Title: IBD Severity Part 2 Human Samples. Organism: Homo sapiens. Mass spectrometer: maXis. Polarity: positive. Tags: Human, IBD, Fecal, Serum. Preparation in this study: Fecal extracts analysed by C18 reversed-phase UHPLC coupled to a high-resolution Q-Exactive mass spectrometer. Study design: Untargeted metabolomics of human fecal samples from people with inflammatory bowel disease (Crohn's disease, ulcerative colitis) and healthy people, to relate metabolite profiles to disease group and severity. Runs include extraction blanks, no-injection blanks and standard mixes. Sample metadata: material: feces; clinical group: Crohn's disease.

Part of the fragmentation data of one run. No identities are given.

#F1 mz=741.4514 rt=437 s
strong (>30%): 741.4435
medium (5-30%): 262.9196 737.4994 738.5145 739.5025
weak (<5%): 330.9071

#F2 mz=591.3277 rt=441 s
strong (>30%): 180.1021 301.1548
medium (5-30%): 302.1588 303.1691 466.2340
weak (<5%): 124.0753 181.1054 273.1604 299.1378 304.1760 399.2910 451.2657 467.2358 551.2350

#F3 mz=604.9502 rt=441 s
strong (>30%): 359.2941
medium (5-30%): 95.0857 163.1494 249.1855 341.2835 342.2890 357.2783 360.2984 397.2488 415.2532 416.2567 433.2670 434.2649
weak (<5%): 109.0990 121.1043 137.1331 181.1207 209.1559

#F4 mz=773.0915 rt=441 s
strong (>30%): 399.2864
medium (5-30%): 359.2968 360.2955 400.2907
weak (<5%): 95.0875 341.2768 357.2796 394.3232 401.2919 557.4106 566.4155 725.5430 726.5378 737.0557 755.5297 756.5389 771.4901

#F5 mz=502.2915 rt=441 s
strong (>30%): 415.2512 433.2609 451.2725
medium (5-30%): 397.2407 398.2456 416.2534 434.2644 452.2772
weak (<5%): 124.0409 125.0387 399.2410 435.2721 453.2819 456.2708 469.2829 470.2894 499.3741

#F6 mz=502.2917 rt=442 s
strong (>30%): 415.2518 433.2627 451.2739 452.2778
medium (5-30%): 397.2416 398.2484 416.2565 417.2601 434.2687
weak (<5%): 124.0391 399.2452 435.2655 437.2514 453.2803 454.2767 469.2847 481.3624 499.3776

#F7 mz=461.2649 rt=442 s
strong (>30%): 397.2408 415.2514 433.2657 434.2644 451.2737 452.2716
medium (5-30%): 82.9441 95.0861 109.0639 132.9057 165.0874 177.0372 398.2483 415.2072 416.2551 437.2513 441.3362 453.2769

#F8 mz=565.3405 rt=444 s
strong (>30%): 507.3337 562.3993
medium (5-30%): 197.0535 563.2291 563.3765 563.4090

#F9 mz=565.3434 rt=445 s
strong (>30%): 565.3353
medium (5-30%): 507.3344 562.3990
weak (<5%): 407.4664 462.2593 501.3573

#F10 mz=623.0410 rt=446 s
strong (>30%): 477.9882 540.0074 558.0170
medium (5-30%): 289.9455 290.9308 291.9375 292.9225 329.9649 331.9522 351.9623 393.9702 413.9747 415.9743 416.9619 455.9890 457.9832 475.9924 541.0092

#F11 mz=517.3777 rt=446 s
strong (>30%): 249.1860 324.8878 444.7218

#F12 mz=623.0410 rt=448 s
strong (>30%): 477.9918 540.0054 623.0331
medium (5-30%): 291.9393 351.9623 393.9700 413.9786 415.9696 455.9849 475.9910 541.0115 558.0150
weak (<5%): 289.9402 395.9600 416.9576
